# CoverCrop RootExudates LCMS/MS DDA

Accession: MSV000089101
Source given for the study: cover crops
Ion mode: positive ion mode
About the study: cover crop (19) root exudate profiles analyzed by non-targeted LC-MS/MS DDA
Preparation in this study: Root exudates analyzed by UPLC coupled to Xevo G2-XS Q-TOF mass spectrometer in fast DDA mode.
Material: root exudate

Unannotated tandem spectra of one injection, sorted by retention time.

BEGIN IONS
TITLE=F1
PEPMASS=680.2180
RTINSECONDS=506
149.022 11
207.065 49
247.110 14
265.103 13
265.114 6
266.113 4
372.177 5
392.174 4
413.124 15
414.129 6
428.181 4
471.162 12
471.176 11
513.236 100
561.143 4
619.182 38
619.210 5
620.182 12
END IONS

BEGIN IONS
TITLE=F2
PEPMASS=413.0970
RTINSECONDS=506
121.032 2
149.023 66
150.028 4
189.056 38
190.066 1
207.066 15
208.072 1
247.099 1
265.106 1
281.048 2
290.135 2
291.131 1
297.040 100
298.044 9
355.084 24
356.084 3
END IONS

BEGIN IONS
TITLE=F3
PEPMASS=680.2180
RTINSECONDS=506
149.025 17
207.066 57
208.070 7
247.100 10
247.117 7
263.156 5
265.107 31
413.125 9
413.140 5
414.129 8
471.159 7
471.183 7
513.235 100
513.260 25
561.139 10
619.173 29
619.198 20
620.189 21
END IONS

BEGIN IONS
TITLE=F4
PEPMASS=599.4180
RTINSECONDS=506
59.048 7
59.054 3
99.086 7
115.075 7
117.093 80
151.120 3
157.126 3
175.134 33
176.136 8
207.067 5
233.182 6
265.112 4
291.219 5
311.127 100
311.141 28
311.202 4
312.132 18
599.412 4
END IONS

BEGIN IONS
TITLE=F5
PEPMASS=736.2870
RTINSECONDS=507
83.086 2
100.113 100
101.113 2
112.112 2
207.069 2
266.123 2
291.175 2
343.145 2
381.947 3
397.245 2
451.548 2
551.241 2
570.507 2
585.309 2
633.086 3
684.895 4
695.102 6
719.132 2
END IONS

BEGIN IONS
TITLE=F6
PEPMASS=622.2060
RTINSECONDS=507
121.031 9
149.024 93
150.028 57
151.032 22
189.056 24
190.057 17
207.068 100
208.071 48
209.072 38
210.074 12
247.101 13
247.111 13
248.112 9
249.103 11
311.141 13
511.323 10
564.150 17
END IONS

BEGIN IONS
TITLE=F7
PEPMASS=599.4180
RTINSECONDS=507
59.049 28
99.078 5
115.077 14
117.091 82
118.094 5
175.135 17
189.052 7
229.044 5
233.173 14
267.178 4
270.160 3
273.160 3
311.127 100
312.130 19
314.202 3
407.189 3
435.111 3
591.907 3
END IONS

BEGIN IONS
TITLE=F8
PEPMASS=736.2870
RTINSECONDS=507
83.085 5
83.091 2
100.113 100
101.079 2
101.113 3
112.115 2
207.067 4
229.039 2
263.101 4
448.330 5
619.451 3
620.186 2
669.282 3
695.112 4
695.136 3
719.139 2
719.173 2
736.290 4
END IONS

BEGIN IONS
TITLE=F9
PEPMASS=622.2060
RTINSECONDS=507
149.021 41
149.026 100
150.025 63
189.055 17
190.058 17
207.066 70
208.060 18
208.073 59
209.067 59
247.095 16
311.130 27
408.222 24
427.121 22
564.148 25
604.307 21
END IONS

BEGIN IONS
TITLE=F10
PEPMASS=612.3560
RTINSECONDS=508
89.057 10
89.064 33
90.063 8
105.069 52
121.065 54
133.085 55
133.094 25
147.082 14
165.089 12
177.112 25
225.141 13
251.138 11
269.158 42
270.162 9
491.288 12
595.341 12
596.361 14
612.349 100
END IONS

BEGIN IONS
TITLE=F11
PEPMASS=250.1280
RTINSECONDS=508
105.079 7
119.087 7
121.034 6
121.100 9
135.118 7
172.124 7
179.085 5
194.076 5
218.112 7
220.108 9
220.119 10
221.119 100
221.134 23
222.129 49
234.131 16
235.136 95
236.123 9
236.141 13
END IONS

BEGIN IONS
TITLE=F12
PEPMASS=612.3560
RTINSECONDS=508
89.060 11
89.066 5
101.060 5
105.067 12
117.092 7
121.065 29
131.090 5
133.087 40
147.079 5
165.090 10
175.097 6
177.111 13
177.123 7
209.117 5
269.148 9
269.160 17
595.345 5
612.347 100
END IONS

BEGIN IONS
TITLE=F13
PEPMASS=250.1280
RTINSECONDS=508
93.069 6
97.066 6
105.071 8
107.091 9
108.084 7
110.072 7
111.083 8
121.103 9
128.062 9
208.110 9
219.105 9
220.112 17
221.121 100
222.097 13
222.123 38
235.136 92
236.135 8
248.142 13
END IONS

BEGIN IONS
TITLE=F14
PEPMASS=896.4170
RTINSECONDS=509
155.070 98
155.078 29
173.081 13
241.108 63
259.108 16
259.121 39
327.145 48
345.154 100
413.182 28
431.192 83
449.206 23
517.229 75
518.225 11
535.237 16
603.267 39
689.307 14
793.362 12
896.416 42
END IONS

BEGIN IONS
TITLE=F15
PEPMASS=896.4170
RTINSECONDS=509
155.070 100
241.107 69
259.118 50
277.129 16
327.144 49
345.155 96
363.165 26
413.175 14
413.192 14
431.192 92
432.191 16
449.207 47
499.221 14
517.230 55
518.233 16
535.245 20
603.266 34
896.408 38
END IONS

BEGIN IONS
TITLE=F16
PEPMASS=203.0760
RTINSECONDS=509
79.055 18
91.057 100
103.057 21
105.071 71
115.059 47
117.072 37
119.087 74
128.062 33
129.070 61
133.100 26
141.070 78
141.081 18
142.076 85
142.086 30
145.065 42
147.082 21
157.102 17
160.090 29
END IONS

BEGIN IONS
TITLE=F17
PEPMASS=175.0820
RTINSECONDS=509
77.045 30
91.053 43
91.059 25
105.071 40
115.053 27
116.064 20
117.070 44
119.084 100
119.092 45
121.072 21
128.065 22
131.086 27
132.092 25
142.080 80
145.060 31
145.068 85
159.081 21
160.087 39
END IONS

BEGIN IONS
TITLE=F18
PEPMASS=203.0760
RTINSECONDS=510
91.055 64
91.059 29
105.070 74
106.073 18
115.053 19
119.086 84
121.066 22
128.058 19
128.068 17
129.070 51
130.075 24
141.070 48
142.078 100
145.064 29
145.100 16
157.101 19
159.084 25
160.089 60
END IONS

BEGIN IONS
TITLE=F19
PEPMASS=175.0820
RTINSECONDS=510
77.038 26
79.057 19
91.054 60
91.062 24
93.070 21
103.054 26
105.072 96
115.056 29
117.071 40
119.080 42
119.088 100
119.094 23
130.067 27
141.070 48
142.078 19
143.081 20
145.065 48
145.072 39
END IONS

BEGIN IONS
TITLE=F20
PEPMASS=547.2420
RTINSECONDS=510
237.086 36
333.167 21
333.178 23
389.177 67
491.202 100
END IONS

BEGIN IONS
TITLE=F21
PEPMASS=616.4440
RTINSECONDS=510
59.050 16
99.087 3
115.070 3
115.078 4
117.091 100
118.100 2
173.125 3
175.134 59
176.140 4
207.070 2
233.178 31
265.104 2
291.223 5
303.215 2
393.264 2
407.306 2
599.424 3
616.447 6
END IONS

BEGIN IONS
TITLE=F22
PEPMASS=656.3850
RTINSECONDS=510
89.060 47
101.060 8
105.076 15
106.077 8
121.065 31
133.086 100
134.095 7
147.081 8
175.098 13
177.112 20
209.118 7
221.140 12
251.142 14
269.151 19
269.163 20
299.191 7
551.329 8
639.378 25
END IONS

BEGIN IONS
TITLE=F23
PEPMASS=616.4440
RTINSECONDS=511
59.050 12
101.097 3
115.071 3
115.080 5
117.092 100
118.097 6
131.109 2
157.121 2
175.133 66
176.137 6
233.175 24
234.178 2
251.190 3
291.219 4
291.237 2
309.236 4
599.436 4
616.451 4
END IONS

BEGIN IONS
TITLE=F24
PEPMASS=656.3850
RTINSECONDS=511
87.045 17
89.062 48
104.062 20
105.071 26
121.065 46
133.081 31
133.088 100
177.113 90
193.125 17
223.120 16
251.139 25
269.154 44
293.184 16
311.134 16
376.204 16
595.363 17
639.368 38
639.390 22
END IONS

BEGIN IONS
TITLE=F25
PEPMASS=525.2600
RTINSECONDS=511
101.061 8
141.066 3
159.078 15
181.050 5
191.104 1
191.115 1
209.118 29
210.124 3
215.102 10
215.115 2
237.112 100
238.117 12
265.183 2
293.174 10
294.181 1
END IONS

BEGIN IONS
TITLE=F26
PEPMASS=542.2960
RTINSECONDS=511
101.060 75
101.067 17
117.091 5
133.087 5
141.064 3
159.077 6
181.051 4
209.120 13
215.101 17
216.115 7
233.125 3
237.113 100
238.117 9
242.132 6
265.182 5
293.165 9
293.176 26
459.159 3
END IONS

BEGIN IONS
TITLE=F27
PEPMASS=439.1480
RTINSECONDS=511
161.134 21
170.065 30
170.102 19
189.064 23
206.078 23
219.105 20
233.043 25
330.253 24
341.131 24
356.105 20
356.156 40
356.172 100
357.704 21
358.214 28
373.239 21
395.266 44
397.291 21
421.266 23
END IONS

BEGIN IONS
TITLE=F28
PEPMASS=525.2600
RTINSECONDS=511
101.059 9
101.067 2
141.065 3
141.073 2
159.077 16
159.089 2
181.051 7
209.118 29
215.103 13
219.103 3
237.112 100
238.115 7
238.132 3
265.180 2
293.175 10
293.189 2
327.166 1
490.377 1
END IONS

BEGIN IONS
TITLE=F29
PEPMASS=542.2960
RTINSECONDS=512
101.061 100
133.082 3
159.078 10
159.104 4
185.063 4
194.156 5
209.120 8
210.169 4
215.101 14
215.114 6
237.112 68
237.127 10
238.116 7
293.169 15
293.182 14
327.213 4
333.276 4
466.410 6
END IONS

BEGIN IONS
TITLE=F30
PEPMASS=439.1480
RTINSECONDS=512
114.099 100
123.077 59
151.076 59
153.172 87
157.053 73
171.144 56
206.099 55
207.069 56
248.136 74
269.281 65
285.241 54
340.237 57
347.128 64
356.162 69
398.256 65
399.212 60
417.267 74
439.151 76
END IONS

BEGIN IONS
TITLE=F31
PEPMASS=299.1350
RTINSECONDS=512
99.093 71
100.075 71
100.083 27
123.124 14
137.061 84
160.090 14
197.099 44
211.120 14
215.105 21
225.093 69
227.069 100
227.083 23
228.073 16
240.235 92
241.081 15
243.102 89
244.106 15
269.119 32
END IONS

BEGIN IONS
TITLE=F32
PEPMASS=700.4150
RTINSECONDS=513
87.044 13
89.060 30
105.067 15
105.074 26
121.063 35
131.071 17
131.086 11
133.086 100
175.096 11
177.113 52
221.143 22
251.147 11
269.155 62
313.181 12
683.400 51
683.437 19
684.402 12
700.424 58
END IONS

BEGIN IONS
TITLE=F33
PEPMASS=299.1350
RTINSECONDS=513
99.094 50
100.076 81
101.081 18
137.061 71
197.096 32
197.106 28
225.089 38
225.101 19
227.074 100
228.077 21
240.234 98
241.087 25
242.119 16
243.101 62
243.115 20
244.105 19
265.029 23
269.121 28
END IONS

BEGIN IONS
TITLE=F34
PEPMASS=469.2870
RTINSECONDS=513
89.061 3
105.072 3
143.089 2
149.027 6
171.062 2
189.061 2
251.188 3
259.116 100
260.130 6
261.134 2
297.035 2
300.175 3
305.104 6
305.116 7
306.115 4
355.081 5
425.232 2
428.201 2
END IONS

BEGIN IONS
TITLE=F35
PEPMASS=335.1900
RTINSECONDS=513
93.073 66
100.119 84
105.035 36
105.043 61
112.114 52
143.086 36
171.006 60
193.163 36
195.146 78
225.166 53
236.062 35
247.087 48
253.274 100
254.080 35
263.206 40
274.114 46
295.143 46
308.271 62
END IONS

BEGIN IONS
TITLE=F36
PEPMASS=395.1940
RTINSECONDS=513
81.074 15
146.071 13
149.026 14
209.101 14
230.110 13
249.181 18
295.686 17
305.267 13
313.156 43
314.231 26
335.168 16
338.168 14
339.155 50
379.180 13
380.200 100
381.194 24
381.227 22
395.189 25
END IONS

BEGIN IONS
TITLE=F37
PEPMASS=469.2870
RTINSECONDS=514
100.080 4
105.071 4
149.027 9
171.065 4
189.057 7
207.067 6
215.097 4
259.116 100
260.121 8
297.047 7
305.110 17
306.114 4
355.085 4
425.270 4
428.239 6
429.194 6
434.337 5
455.266 4
END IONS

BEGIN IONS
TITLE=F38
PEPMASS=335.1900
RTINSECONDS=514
83.086 30
105.032 55
106.040 26
109.111 29
130.046 31
131.060 30
135.080 54
137.103 100
139.079 27
149.133 61
151.050 30
167.149 39
191.144 38
195.147 43
206.096 40
235.052 34
254.115 29
254.254 30
END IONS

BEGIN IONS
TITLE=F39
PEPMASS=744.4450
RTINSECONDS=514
89.060 29
105.070 24
121.064 21
121.071 17
133.086 100
133.095 24
175.094 14
177.112 69
221.140 21
223.113 13
225.122 13
269.153 31
313.178 21
504.298 17
623.361 11
727.434 97
728.419 20
728.444 23
END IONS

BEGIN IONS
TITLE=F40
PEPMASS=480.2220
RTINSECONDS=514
106.064 1
135.080 1
146.097 100
147.082 5
147.099 8
235.100 3
240.138 14
241.124 43
241.146 2
242.120 2
242.130 2
252.142 2
346.175 3
346.187 4
347.184 2
386.210 1
398.117 3
444.237 1
END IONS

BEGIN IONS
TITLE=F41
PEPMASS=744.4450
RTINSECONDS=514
89.059 45
105.069 29
121.066 41
133.086 100
163.086 16
165.094 30
177.113 68
221.137 31
223.111 20
255.163 19
269.156 70
270.155 21
313.180 20
313.195 23
703.505 16
727.424 75
728.433 26
744.435 73
END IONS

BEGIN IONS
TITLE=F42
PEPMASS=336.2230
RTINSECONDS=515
100.112 36
109.102 30
123.118 21
135.083 50
137.097 40
149.129 14
149.137 23
151.147 19
155.107 16
177.129 17
193.161 21
195.138 100
195.149 21
254.179 11
262.178 12
262.187 19
290.245 17
290.256 24
END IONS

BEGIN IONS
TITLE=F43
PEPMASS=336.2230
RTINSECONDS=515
100.112 45
100.119 10
109.101 33
123.117 14
125.097 14
135.080 49
137.098 48
139.077 43
149.134 44
151.149 18
177.129 18
178.132 12
180.100 17
195.138 100
262.181 23
290.245 25
290.259 16
318.241 10
END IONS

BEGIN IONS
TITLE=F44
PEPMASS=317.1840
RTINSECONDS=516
136.040 31
145.101 42
149.097 20
159.117 40
161.131 18
163.111 26
187.152 12
189.125 13
197.133 19
215.144 59
218.116 66
218.129 14
235.146 20
243.207 24
253.190 17
253.202 35
271.207 100
272.217 12
END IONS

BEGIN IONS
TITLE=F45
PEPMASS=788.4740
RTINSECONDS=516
87.046 6
89.059 10
89.065 13
133.085 17
133.093 13
175.096 8
177.111 10
193.132 6
221.141 6
251.140 6
265.170 6
269.155 16
309.192 6
313.180 7
397.254 6
771.458 32
772.453 9
788.482 100
END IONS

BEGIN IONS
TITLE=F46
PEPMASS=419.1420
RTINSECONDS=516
83.087 29
100.112 61
149.024 60
153.098 19
174.110 24
181.142 24
207.066 55
214.085 100
234.121 18
237.040 19
277.145 28
278.150 43
279.160 75
281.119 23
326.128 47
337.116 47
338.122 49
338.220 18
END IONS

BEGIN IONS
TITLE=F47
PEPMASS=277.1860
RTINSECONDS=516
77.040 26
79.058 32
91.053 47
93.070 100
95.089 29
107.086 77
119.084 18
121.102 27
132.089 18
133.098 18
135.082 18
135.118 29
147.120 22
149.137 31
195.078 18
201.044 35
201.053 36
277.183 21
END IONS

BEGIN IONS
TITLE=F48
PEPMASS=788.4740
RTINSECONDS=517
89.060 9
105.069 4
121.064 5
131.071 11
131.082 8
133.088 56
175.095 5
177.115 10
207.072 5
219.125 4
221.139 7
265.167 11
269.151 13
269.167 7
441.275 4
771.457 36
772.461 25
788.481 100
END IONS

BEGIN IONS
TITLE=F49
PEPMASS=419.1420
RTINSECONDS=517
100.115 38
121.068 24
149.021 16
149.027 15
205.126 15
207.068 26
208.092 17
214.087 100
218.087 14
251.165 33
278.155 15
279.155 27
279.168 22
326.136 19
333.086 21
334.237 15
337.117 28
391.263 15
END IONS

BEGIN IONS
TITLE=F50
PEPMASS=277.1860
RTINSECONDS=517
77.038 41
79.057 35
91.052 42
91.058 100
92.058 22
93.070 77
95.084 31
95.096 25
105.070 18
107.085 63
119.087 64
121.098 18
121.106 18
123.117 18
135.120 52
189.073 30
201.046 52
203.091 17
END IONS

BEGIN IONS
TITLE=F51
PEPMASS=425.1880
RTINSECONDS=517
110.033 20
110.041 4
123.040 5
123.045 12
138.067 20
159.077 6
194.114 4
194.124 5
209.076 3
210.085 45
211.090 5
238.113 3
239.125 6
260.978 3
325.169 4
343.131 100
344.123 4
344.138 13
END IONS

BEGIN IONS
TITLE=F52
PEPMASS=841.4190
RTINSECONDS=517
805.462 1
841.420 100
END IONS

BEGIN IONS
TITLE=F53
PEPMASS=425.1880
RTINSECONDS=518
110.031 15
110.038 28
111.042 4
123.043 25
138.064 37
138.073 9
163.084 3
194.119 7
209.082 9
210.087 67
211.096 11
237.109 7
237.121 4
239.124 4
325.159 3
343.133 100
344.125 5
344.138 20
END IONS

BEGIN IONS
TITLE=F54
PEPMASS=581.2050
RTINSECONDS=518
112.113 32
126.132 46
133.093 32
138.097 36
152.100 34
152.112 40
156.105 40
206.068 37
227.139 32
238.174 41
238.188 67
252.194 100
274.125 33
333.169 38
482.156 37
525.169 55
563.421 50
564.422 65
END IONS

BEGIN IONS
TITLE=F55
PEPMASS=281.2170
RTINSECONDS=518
79.052 25
79.060 24
81.070 100
81.078 38
83.086 21
91.053 32
91.061 18
93.075 43
95.087 80
97.103 21
105.075 56
109.095 17
109.109 18
119.087 31
121.102 34
123.116 26
133.106 31
134.100 20
END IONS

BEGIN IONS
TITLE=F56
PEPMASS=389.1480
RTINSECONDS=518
107.046 5
107.055 5
119.052 4
133.066 4
135.082 100
136.081 5
136.088 5
137.060 3
161.139 3
181.061 3
196.089 23
222.143 4
249.089 3
251.143 6
253.173 3
317.147 3
345.188 57
346.191 8
END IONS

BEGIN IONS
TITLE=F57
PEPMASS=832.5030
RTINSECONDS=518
89.059 6
121.063 4
131.071 3
131.083 5
133.084 11
133.091 5
175.097 5
177.116 7
219.121 5
221.137 6
269.159 6
343.126 3
513.314 4
656.823 3
815.462 10
815.491 21
816.476 7
832.510 100
END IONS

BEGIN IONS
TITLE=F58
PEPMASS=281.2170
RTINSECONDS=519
67.057 26
79.056 35
81.072 100
83.086 25
91.058 41
93.071 56
95.084 47
95.091 41
97.104 19
105.071 45
107.086 21
109.102 50
119.082 17
119.089 39
121.103 45
135.125 40
245.226 17
281.213 48
END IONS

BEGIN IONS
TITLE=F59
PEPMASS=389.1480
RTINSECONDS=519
105.081 8
107.048 18
112.114 18
135.081 100
153.073 15
191.110 12
196.091 30
249.090 9
251.140 8
289.124 9
292.195 11
302.191 11
307.194 9
345.183 55
346.185 14
346.200 18
349.185 15
349.217 11
END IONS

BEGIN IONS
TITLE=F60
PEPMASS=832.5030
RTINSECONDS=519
89.060 8
131.068 5
133.087 25
177.110 14
221.138 5
269.149 9
299.209 7
323.194 5
343.127 6
490.298 6
512.235 5
744.424 9
815.478 29
816.448 6
816.470 7
818.195 5
824.449 6
832.508 100
END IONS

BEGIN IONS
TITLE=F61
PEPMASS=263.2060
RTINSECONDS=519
67.054 17
79.055 36
81.071 100
91.054 74
93.072 77
95.085 72
95.091 30
105.068 24
105.074 31
107.086 30
109.103 53
119.088 58
121.104 57
131.090 23
133.103 49
135.116 20
147.117 33
245.231 22
END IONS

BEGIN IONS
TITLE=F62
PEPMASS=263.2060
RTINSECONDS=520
77.040 22
79.056 43
81.068 36
81.074 33
91.053 53
93.069 25
93.075 29
95.087 100
105.066 24
105.074 49
109.101 39
119.085 58
121.102 42
133.102 59
137.097 20
147.118 50
161.134 22
208.121 34
END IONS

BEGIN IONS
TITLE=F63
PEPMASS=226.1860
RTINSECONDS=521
74.062 2
83.089 4
88.077 16
100.077 2
102.091 11
116.104 1
129.077 1
144.138 100
145.139 2
145.147 1
END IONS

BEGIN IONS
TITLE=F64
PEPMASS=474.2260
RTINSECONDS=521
105.073 50
112.113 39
123.127 45
135.078 46
207.078 54
256.170 51
271.162 44
277.184 51
293.212 54
346.089 49
348.203 46
351.126 100
358.226 54
375.218 53
393.116 42
433.255 40
457.339 47
471.734 57
END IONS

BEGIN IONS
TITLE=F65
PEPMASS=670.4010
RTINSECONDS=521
152.108 39
170.122 5
213.118 10
227.130 18
238.181 34
252.198 100
253.200 7
270.208 7
383.205 8
401.212 20
401.233 8
482.314 41
483.321 17
496.329 39
514.338 8
652.394 12
652.422 13
653.414 15
END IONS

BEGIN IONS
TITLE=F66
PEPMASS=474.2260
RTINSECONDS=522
91.055 47
106.035 43
128.071 54
135.082 68
178.169 56
204.980 42
287.182 46
333.188 54
351.133 100
352.134 46
359.235 76
392.149 44
394.990 43
398.284 52
433.207 70
433.289 57
445.309 49
457.300 85
END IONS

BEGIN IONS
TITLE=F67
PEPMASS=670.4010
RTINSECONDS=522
152.107 38
170.122 12
227.128 20
238.181 32
252.196 100
253.198 10
383.204 14
401.219 39
402.224 11
482.311 56
483.312 13
496.316 14
496.328 37
552.316 17
652.404 26
652.431 9
653.407 18
670.409 34
END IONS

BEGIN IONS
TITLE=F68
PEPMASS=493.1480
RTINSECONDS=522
89.064 2
105.070 22
106.079 2
121.066 5
133.082 5
144.081 4
145.069 5
147.081 2
160.114 2
189.056 7
210.228 2
247.098 32
265.107 13
273.137 2
345.135 4
361.206 3
399.213 3
493.147 100
END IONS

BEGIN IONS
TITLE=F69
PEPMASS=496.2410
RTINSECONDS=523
200.103 82
407.204 100
451.221 83
END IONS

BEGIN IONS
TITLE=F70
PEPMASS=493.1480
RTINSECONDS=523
89.061 3
105.069 21
121.064 3
121.070 2
131.088 3
133.082 3
177.113 2
189.055 8
207.074 4
223.119 2
225.095 2
247.099 30
265.106 8
265.119 3
322.193 2
345.125 2
345.139 4
493.147 100
END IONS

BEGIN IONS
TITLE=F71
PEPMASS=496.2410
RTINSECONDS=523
105.072 65
109.106 88
256.123 100
374.124 56
453.307 93
479.241 54
END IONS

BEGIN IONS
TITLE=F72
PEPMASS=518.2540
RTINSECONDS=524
265.110 31
307.248 26
377.150 100
395.139 32
395.164 66
405.222 25
END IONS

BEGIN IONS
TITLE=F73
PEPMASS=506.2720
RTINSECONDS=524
273.154 11
277.182 10
301.147 7
305.176 64
306.179 13
333.171 21
333.187 3
337.208 23
347.177 5
347.191 11
365.199 100
366.196 12
366.213 10
379.223 4
397.217 5
426.254 4
429.245 6
446.258 3
END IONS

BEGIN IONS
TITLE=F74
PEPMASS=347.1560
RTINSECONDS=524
109.106 74
149.030 57
159.122 48
161.104 44
181.093 62
182.174 100
224.179 39
227.142 40
231.154 44
264.257 50
264.278 41
271.100 45
273.247 49
287.166 85
291.114 65
291.130 57
311.195 50
330.244 67
END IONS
